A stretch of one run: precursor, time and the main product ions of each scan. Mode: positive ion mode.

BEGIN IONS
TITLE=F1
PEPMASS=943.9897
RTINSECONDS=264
129.0993 107
181.0449 132
234.0849 121
270.1355 220
285.1149 123
294.0524 132
305.1760 296
327.1612 209
329.1844 121
358.1459 143
359.2388 181
390.8514 156
399.1357 110
405.1852 178
424.1115 110
499.3095 173
611.2115 115
620.3777 123
647.3346 176
834.2749 129
938.1625 123
944.0000 999
END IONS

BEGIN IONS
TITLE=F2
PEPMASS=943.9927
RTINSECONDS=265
103.0525 81
155.1032 115
181.0523 94
231.1348 52
243.0512 79
255.0634 67
362.0467 53
365.1516 64
368.1261 64
400.2645 83
431.2209 100
444.0416 64
445.2551 55
503.2223 70
529.0886 63
561.3362 61
575.3636 94
583.4138 55
591.0437 61
652.1447 66
745.0791 66
943.9935 999
END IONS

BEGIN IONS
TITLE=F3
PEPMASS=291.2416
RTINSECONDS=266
87.0588 194
157.0851 83
181.1545 113
184.1817 165
206.9798 106
227.9492 133
231.1398 98
231.2058 145
232.2115 290
250.9639 113
255.1655 37
268.0590 133
271.2284 113
291.2421 999
END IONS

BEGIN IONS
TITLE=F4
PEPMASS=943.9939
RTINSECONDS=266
175.0775 122
175.1060 101
177.0547 116
262.0533 85
355.1278 87
359.1562 95
372.1346 85
399.1379 91
417.1517 139
423.1007 105
433.9609 108
481.0859 118
510.1962 81
512.2835 105
586.4019 122
590.9642 93
595.1906 97
767.1603 91
826.5333 85
855.7305 83
879.9664 103
943.9991 999
END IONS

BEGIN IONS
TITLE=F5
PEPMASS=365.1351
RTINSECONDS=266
151.0990 252
173.1304 272
202.0472 361
260.1368 311
271.2081 361
273.1343 297
273.1850 400
281.1143 336
300.1320 252
300.1902 292
319.1421 371
319.1660 311
321.1556 237
325.8398 262
343.0745 351
343.0978 326
347.2163 445
349.2251 302
361.1772 252
363.2099 455
363.2538 356
365.1390 999
END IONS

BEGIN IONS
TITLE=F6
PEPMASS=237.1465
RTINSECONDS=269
81.0655 78
142.9643 63
178.1171 113
189.0463 104
202.1210 68
203.0717 71
213.9857 83
217.9934 63
218.9946 62
237.1458 999
END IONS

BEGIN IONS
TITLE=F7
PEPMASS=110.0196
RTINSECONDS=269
87.0085 704
96.9814 171
98.0174 695
99.0165 999
END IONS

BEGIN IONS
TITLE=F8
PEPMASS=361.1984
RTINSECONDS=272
93.0711 45
120.0760 168
156.1125 129
163.0761 317
165.1288 194
207.0361 101
213.1832 152
267.8773 67
268.1288 95
296.2137 118
303.0316 84
317.1260 115
319.0317 101
325.1229 115
327.2132 73
337.1592 98
337.9542 39
339.1588 171
343.2208 87
345.1859 123
361.1984 999
END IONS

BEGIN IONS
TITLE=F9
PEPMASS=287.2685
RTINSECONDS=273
139.0474 59
166.0929 53
187.1056 132
226.2163 426
227.2283 87
228.2220 91
243.0393 94
247.9310 96
255.1131 26
260.1658 73
269.1748 50
269.2223 62
270.2390 152
276.8360 67
287.2661 999
END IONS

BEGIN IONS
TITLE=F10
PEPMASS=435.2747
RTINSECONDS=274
199.1628 223
211.1680 269
228.1609 280
234.0608 166
275.1682 259
308.2481 223
313.1511 274
333.2015 238
335.2045 269
345.1609 217
373.2138 248
374.9786 248
380.9902 176
385.0285 171
393.2158 310
399.2340 254
401.1707 228
413.1022 269
415.8252 150
418.2878 202
433.0836 248
433.2607 999
END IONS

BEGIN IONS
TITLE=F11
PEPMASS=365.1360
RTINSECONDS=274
95.0854 805
121.0690 500
167.0151 805
181.0827 629
201.9922 740
210.1136 444
224.1273 500
299.1348 333
301.1455 398
319.1650 361
329.1211 352
341.1761 379
342.1645 999
343.1080 564
343.1785 352
348.2777 610
363.1763 592
363.2444 564
363.2930 361
363.3673 342
END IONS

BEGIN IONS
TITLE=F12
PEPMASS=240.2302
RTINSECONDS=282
83.0519 131
90.0635 142
99.0822 88
115.0770 88
137.1303 109
163.0767 232
166.0896 70
183.1684 74
195.1019 97
205.1887 149
221.1539 63
223.2107 123
240.2293 999
END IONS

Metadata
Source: Homo sapiens
MS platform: maXis
Study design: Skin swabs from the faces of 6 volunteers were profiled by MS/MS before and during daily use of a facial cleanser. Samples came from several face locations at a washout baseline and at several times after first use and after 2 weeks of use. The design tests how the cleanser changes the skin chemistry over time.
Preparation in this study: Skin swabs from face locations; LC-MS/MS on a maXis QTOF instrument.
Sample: material: facial skin swab; treatment: Colgate facial cleanser; time: day 14, 88 hours after use
Project: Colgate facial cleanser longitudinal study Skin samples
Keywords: Facial cleanser, skin, temporal
Repository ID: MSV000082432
